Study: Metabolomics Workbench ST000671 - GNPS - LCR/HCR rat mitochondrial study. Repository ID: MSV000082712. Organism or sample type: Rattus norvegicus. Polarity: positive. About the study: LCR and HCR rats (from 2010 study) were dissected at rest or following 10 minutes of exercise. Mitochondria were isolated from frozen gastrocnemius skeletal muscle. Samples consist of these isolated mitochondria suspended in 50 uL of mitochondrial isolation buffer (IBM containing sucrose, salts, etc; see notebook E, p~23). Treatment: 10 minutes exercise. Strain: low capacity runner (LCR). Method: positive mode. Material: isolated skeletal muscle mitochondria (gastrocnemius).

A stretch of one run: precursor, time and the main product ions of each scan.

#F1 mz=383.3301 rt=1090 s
112.9248 ... 10, 130.9330 ... 25, 172.9786 ... 20, 174.9191 ... 14, 180.9828 ... 9, 190.9965 ... 6, 202.9661 ... 9, 216.9624 ... 16, 218.9119 ... 10, 218.9455 ... 20, 219.0164 ... 20, 234.9758 ... 12, 242.9948 ... 7, 256.9602 ... 7, 262.9025 ... 10, 262.9539 ... 14, 278.9640 ... 8, 322.9904 ... 100, 323.0774 ... 7, 339.0013 ... 17, 341.0043 ... 7, 383.3312 ... 86

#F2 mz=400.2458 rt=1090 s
88.1152 ... 34, 181.9728 ... 5, 256.9724 ... 41, 257.9737 ... 23, 271.1506 ... 63, 271.1668 ... 11, 339.9718 ... 100, 383.2804 ... 100, 383.3054 ... 7

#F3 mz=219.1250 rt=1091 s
54.9870 ... 7, 71.9550 ... 4, 98.9759 ... 100, 158.9970 ... 18, 159.0323 ... 76

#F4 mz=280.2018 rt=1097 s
98.9771 ... 67, 99.9803 ... 23, 113.0601 ... 15, 158.9959 ... 28, 159.0312 ... 52, 160.0016 ... 69, 160.0334 ... 100, 201.0425 ... 30, 202.0515 ... 23, 219.0548 ... 64, 219.0879 ... 24, 220.0188 ... 19, 220.0534 ... 5, 220.1012 ... 57

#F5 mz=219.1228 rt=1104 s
71.9515 ... 3, 98.9759 ... 85, 157.0502 ... 9, 158.9969 ... 39, 159.0324 ... 100

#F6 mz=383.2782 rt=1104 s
81.0684 ... 3, 112.9206 ... 7, 130.9332 ... 50, 172.9795 ... 42, 174.9225 ... 17, 190.9927 ... 16, 218.9455 ... 35, 242.9858 ... 24, 256.9616 ... 6, 256.9797 ... 18, 256.9967 ... 30, 278.9715 ... 19, 278.9932 ... 32, 322.9845 ... 84, 323.0075 ... 20, 338.9993 ... 100

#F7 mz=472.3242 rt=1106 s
177.1115 ... 3, 315.1711 ... 16, 472.3279 ... 100

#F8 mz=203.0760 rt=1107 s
82.9997 ... 22, 101.0099 ... 42, 143.0182 ... 12, 143.0549 ... 100, 161.0648 ... 6, 203.0732 ... 27

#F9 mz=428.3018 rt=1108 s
88.1143 ... 3, 89.0622 ... 1, 100.1120 ... 19, 102.1261 ... 4, 102.1349 ... 2, 271.1546 ... 24, 299.1489 ... 10, 307.9066 ... 8, 324.0075 ... 4, 367.9904 ... 3, 383.2756 ... 10, 428.3000 ... 100

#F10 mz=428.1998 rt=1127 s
88.1135 ... 41, 100.1117 ... 39, 102.1250 ... 79, 271.1560 ... 100

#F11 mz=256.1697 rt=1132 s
105.0332 ... 3, 127.0881 ... 6, 133.0866 ... 9, 163.0758 ... 27, 214.1565 ... 4, 239.1478 ... 100, 256.1685 ... 24

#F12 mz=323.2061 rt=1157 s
104.9916 ... 9, 130.9357 ... 4, 256.9651 ... 10, 262.9816 ... 100, 323.2036 ... 72
